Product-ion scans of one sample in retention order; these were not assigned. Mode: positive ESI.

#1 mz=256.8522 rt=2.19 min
m/z (Th),relative abundance
102.094,41
109.100,61
117.085,43
123.121,50
125.098,43
137.130,46
149.134,46
163.152,43
191.197,54
198.056,50
201.183,59
211.133,54
219.212,50
232.175,46
236.176,43
237.228,100
238.166,59
255.234,85

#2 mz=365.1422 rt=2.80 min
m/z (Th),relative abundance
243.098,86
247.244,90
257.062,90
286.029,100
345.181,100

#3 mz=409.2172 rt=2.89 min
m/z (Th),relative abundance
106.044,4
111.011,5
113.027,5
129.021,8
131.037,12
149.050,5
157.052,5
185.113,7
219.090,8
246.073,4
247.085,100
248.088,10
249.092,10
255.081,8
265.095,30
268.079,4
363.199,14
365.211,4

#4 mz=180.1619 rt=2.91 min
m/z (Th),relative abundance
88.126,5
101.097,11
107.071,72
108.073,5
119.054,10
126.042,16
128.060,15
131.035,6
145.020,24
145.121,7
153.067,7
154.075,31
157.051,5
160.093,5
163.029,10
163.133,100
164.138,5
175.064,13

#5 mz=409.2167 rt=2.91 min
m/z (Th),relative abundance
113.030,9
114.033,4
129.020,9
131.037,10
147.034,16
149.050,6
157.052,4
201.081,11
219.091,6
247.085,100
248.089,17
258.064,4
259.074,5
265.096,43
317.063,5
339.022,5
347.153,5
363.206,13

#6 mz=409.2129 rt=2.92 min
m/z (Th),relative abundance
111.011,11
113.026,10
114.031,6
129.022,11
131.038,9
175.062,11
185.110,6
186.118,6
193.073,10
201.082,10
247.085,100
248.088,13
249.093,9
255.083,6
265.095,41
267.108,7
331.150,6
363.203,8

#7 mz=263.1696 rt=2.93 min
m/z (Th),relative abundance
105.013,5
113.033,5
126.042,6
131.038,5
132.063,6
154.074,5
163.025,12
178.979,6
182.106,100
183.112,11
191.038,5
217.048,15
219.091,14
223.087,5
235.060,18
237.100,14
243.175,5
247.077,10

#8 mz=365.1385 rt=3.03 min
m/z (Th),relative abundance
109.026,5
145.063,4
173.998,5
205.045,5
225.108,5
233.070,5
244.097,6
272.121,6
306.090,5
363.206,4
365.135,100

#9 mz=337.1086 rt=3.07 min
m/z (Th),relative abundance
185.132,8
201.132,7
206.905,7
217.053,6
221.031,8
253.077,6
253.185,7
257.272,6
277.082,7
293.873,7
318.999,7
335.222,5
337.104,100

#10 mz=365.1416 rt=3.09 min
m/z (Th),relative abundance
105.035,93
113.029,70
185.116,100
250.160,74
257.164,70
277.102,70
286.093,74
305.068,70
309.162,81
313.014,52
324.140,70

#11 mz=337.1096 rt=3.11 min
m/z (Th),relative abundance
151.073,7
160.014,5
191.082,6
217.047,5
263.064,6
299.063,7
314.051,5
316.062,6
319.962,7
321.211,8
329.196,6
335.218,12
337.105,100

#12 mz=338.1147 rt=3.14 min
m/z (Th),relative abundance
79.975,76
146.096,92
160.096,100
168.929,84
221.161,84
257.243,80
269.138,76
274.023,88
305.175,84

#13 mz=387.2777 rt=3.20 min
m/z (Th),relative abundance
129.071,10
164.909,8
185.116,7
185.159,7
203.119,8
205.131,100
206.132,22
207.131,8
223.142,9
225.120,10
285.115,6
385.348,7

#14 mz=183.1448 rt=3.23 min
m/z (Th),relative abundance
95.971,26
97.972,56
97.991,32
113.961,26
148.935,29
151.984,29
156.139,100
159.079,33
162.944,29
183.148,36

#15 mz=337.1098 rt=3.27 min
m/z (Th),relative abundance
124.995,100
160.991,84
243.073,88
253.045,96
274.092,88
275.258,76
278.169,88
317.187,88
331.219,80
335.142,80
335.191,60

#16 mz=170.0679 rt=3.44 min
m/z (Th),relative abundance
97.987,48
101.066,50
110.066,48
113.964,48
118.983,45
125.098,50
130.006,81
135.118,52
137.030,55
141.048,52
144.141,48
146.960,52
148.017,100
150.012,50
151.942,48
166.989,57
168.067,60
170.070,60

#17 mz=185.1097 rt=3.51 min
m/z (Th),relative abundance
97.970,42
98.045,46
101.945,42
105.936,46
116.973,40
119.087,48
125.989,38
127.094,42
137.097,48
145.102,69
145.927,31
149.059,54
150.100,42
153.096,40
163.116,100
163.946,42
169.063,40
170.992,40

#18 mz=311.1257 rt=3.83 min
m/z (Th),relative abundance
105.034,32
106.038,11
160.991,31
178.999,31
180.009,10
196.052,11
197.009,33
198.014,10
214.072,22
215.021,14
223.080,100
224.081,13
232.086,42
236.008,11
251.059,9
269.070,15
283.080,11
295.269,8

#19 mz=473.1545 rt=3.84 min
m/z (Th),relative abundance
133.091,5
160.993,9
179.000,22
180.006,4
197.013,10
215.021,16
215.051,6
279.055,55
280.057,6
281.143,5
296.051,5
297.064,100
298.071,24
299.073,16
311.087,5
315.076,14
427.141,5
473.151,5

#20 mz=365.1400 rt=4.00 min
m/z (Th),relative abundance
148.981,7
193.082,7
255.108,7
340.759,6
363.213,10
365.135,100

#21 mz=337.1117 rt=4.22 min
m/z (Th),relative abundance
133.086,64
271.050,76
295.196,52
296.949,58
297.075,100
303.993,70
311.116,58
333.169,70
335.182,67

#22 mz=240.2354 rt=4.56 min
m/z (Th),relative abundance
159.948,7
163.114,8
177.977,8
183.179,5
185.062,8
186.045,7
196.978,7
197.010,10
198.107,10
199.076,11
217.123,7
223.215,8
225.147,8
240.234,100

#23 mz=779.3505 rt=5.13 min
m/z (Th),relative abundance
365.133,7
366.139,7
367.147,5
367.216,5
419.492,5
437.193,100
438.197,44
439.200,13
451.166,5
454.068,5
456.201,4
471.802,5
529.191,6
737.107,4
742.038,5

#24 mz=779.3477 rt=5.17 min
m/z (Th),relative abundance
119.094,5
143.005,5
215.042,5
297.116,6
319.113,5
362.249,6
365.136,12
366.141,6
437.195,100
438.200,41
439.189,7
447.832,5
696.570,6
716.509,6
777.197,5

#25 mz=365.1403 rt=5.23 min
m/z (Th),relative abundance
149.023,8
292.141,8
300.023,6
306.163,6
313.100,6
326.047,6
345.695,6
363.152,4
365.137,100

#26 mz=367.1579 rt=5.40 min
m/z (Th),relative abundance
205.122,8
223.875,7
235.096,34
236.103,6
323.160,8
324.167,5
324.265,8
325.168,8
365.136,100

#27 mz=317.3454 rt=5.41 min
m/z (Th),relative abundance
99.114,42
105.034,60
127.142,44
149.061,77
150.064,100
198.037,48
202.072,42
205.161,56
301.160,48

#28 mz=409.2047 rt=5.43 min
m/z (Th),relative abundance
139.154,45
177.093,31
194.927,31
207.062,32
239.160,42
283.132,31
283.269,35
323.164,100
323.228,37
324.169,50
372.158,32
376.181,31
394.203,31

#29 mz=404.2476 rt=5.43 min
m/z (Th),relative abundance
107.048,15
108.048,5
135.080,43
136.092,6
144.060,6
145.057,5
159.077,6
161.100,8
175.111,7
191.108,100
192.109,16
193.121,5
234.959,5
237.149,73
238.150,24
329.019,6
357.136,5
402.192,5

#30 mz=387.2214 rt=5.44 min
m/z (Th),relative abundance
107.049,17
117.068,10
133.063,9
135.083,27
144.058,16
145.065,12
145.105,8
147.081,18
173.098,15
174.096,9
191.107,100
192.111,34
193.118,8
219.143,8
237.149,63
238.152,19
324.179,7
328.111,8

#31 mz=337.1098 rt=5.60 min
m/z (Th),relative abundance
119.048,37
141.958,32
191.106,27
265.186,34
325.145,100
329.073,30
335.185,24

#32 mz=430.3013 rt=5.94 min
m/z (Th),relative abundance
81.042,28
117.940,34
138.088,33
141.088,45
182.116,63
234.240,33
255.159,30
267.042,28
367.181,40
404.193,22
406.160,27
408.211,19
409.211,22
430.301,100

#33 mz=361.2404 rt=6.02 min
m/z (Th),relative abundance
105.035,16
106.040,6
131.071,5
163.077,35
164.080,8
239.245,5
249.111,4
361.235,100

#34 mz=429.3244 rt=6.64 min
m/z (Th),relative abundance
112.895,59
299.145,56
351.195,100
352.193,65
363.194,38
385.219,62
409.356,44
412.925,68

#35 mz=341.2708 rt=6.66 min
m/z (Th),relative abundance
105.031,9
163.073,14
164.081,4
205.036,5
288.215,5
305.168,5
318.395,6
335.946,5
339.117,5
341.266,100

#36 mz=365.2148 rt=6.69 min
m/z (Th),relative abundance
120.055,28
241.887,21
243.101,22
319.297,20
363.251,18
365.210,100

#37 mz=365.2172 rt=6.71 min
m/z (Th),relative abundance
189.092,100

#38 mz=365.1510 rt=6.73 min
m/z (Th),relative abundance
133.082,76
142.998,76
243.099,64
251.063,76
279.191,88
283.864,100
343.174,80
363.263,72

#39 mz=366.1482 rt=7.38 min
m/z (Th),relative abundance
95.087,100
133.084,79
151.097,46
151.122,89
161.079,75
319.291,75
327.093,71
347.324,64
348.347,71

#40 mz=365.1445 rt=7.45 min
m/z (Th),relative abundance
149.023,95
243.097,59
297.953,100

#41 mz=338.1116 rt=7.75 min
m/z (Th),relative abundance
107.972,30
313.206,51
319.287,20
338.110,100

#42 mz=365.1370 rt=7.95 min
m/z (Th),relative abundance
249.186,6
262.890,6
365.136,100

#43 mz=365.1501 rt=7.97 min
m/z (Th),relative abundance
111.987,43
149.023,51
151.098,100
180.095,40
192.953,45
243.099,38
285.237,45
299.224,47
323.890,51
328.176,43
338.846,43
363.170,43

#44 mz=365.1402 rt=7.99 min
m/z (Th),relative abundance
193.019,6
226.120,8
320.079,5
363.177,6
365.136,100

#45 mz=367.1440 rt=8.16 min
m/z (Th),relative abundance
280.894,8
348.242,9
365.135,100
365.193,7
367.140,17

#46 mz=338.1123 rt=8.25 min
m/z (Th),relative abundance
177.127,100
253.916,100

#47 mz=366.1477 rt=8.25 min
m/z (Th),relative abundance
161.077,16
284.867,16
322.149,15
366.143,100

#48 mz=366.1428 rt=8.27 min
m/z (Th),relative abundance
107.968,27
130.987,26
162.901,22
179.101,25
180.095,24
267.120,22
366.142,100

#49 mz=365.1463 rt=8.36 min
m/z (Th),relative abundance
133.086,100
245.098,95
342.770,100
348.239,91

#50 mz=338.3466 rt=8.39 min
m/z (Th),relative abundance
111.111,70
123.115,100
132.987,83
149.132,83
178.166,73
184.887,57
213.210,67
221.223,67
226.222,73
303.298,43
308.355,63
321.309,70
322.323,47
323.307,67

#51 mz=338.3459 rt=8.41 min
m/z (Th),relative abundance
107.967,65
109.104,68
111.119,62
114.094,59
121.102,74
125.135,56
156.139,56
184.889,53
200.870,62
248.240,59
254.253,50
263.196,74
284.176,56
297.281,59
303.303,65
304.308,56
319.247,68
321.320,100

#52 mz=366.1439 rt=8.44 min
m/z (Th),relative abundance
107.965,91
111.118,83
189.157,100
230.947,91

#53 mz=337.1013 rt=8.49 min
m/z (Th),relative abundance
107.963,8
151.871,5
174.904,5
199.958,5
251.163,4
319.276,5
335.185,4
337.105,100

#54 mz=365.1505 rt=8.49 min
m/z (Th),relative abundance
140.044,81
140.994,70
230.926,70
243.101,74
246.160,78
279.939,85
296.216,100

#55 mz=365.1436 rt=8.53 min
m/z (Th),relative abundance
123.117,95
189.089,100
244.109,100
309.127,100
352.855,95

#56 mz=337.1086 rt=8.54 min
m/z (Th),relative abundance
107.963,7
128.110,8
296.075,8
303.303,7
319.277,7
321.279,6
321.792,6
335.178,4
337.106,100

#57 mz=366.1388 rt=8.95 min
m/z (Th),relative abundance
151.105,9
203.873,9
221.122,8
283.148,9
336.169,8
364.299,10
366.137,100

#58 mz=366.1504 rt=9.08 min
m/z (Th),relative abundance
107.965,66
129.989,100
151.090,59
163.073,69
176.149,59
214.966,59
216.163,62
243.099,53
332.965,72
351.276,69

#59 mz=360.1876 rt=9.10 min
m/z (Th),relative abundance
105.033,31
107.967,5
145.069,8
158.969,6
163.076,100
163.109,6
164.079,21
165.080,9
341.309,6

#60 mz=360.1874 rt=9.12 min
m/z (Th),relative abundance
105.033,12
106.949,4
107.971,7
163.075,100
164.080,14
192.944,3
226.946,5
233.185,5
295.190,5
301.222,4
323.185,4

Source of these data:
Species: Homo sapiens
Instrument: maXis
Material: skin swab
Project: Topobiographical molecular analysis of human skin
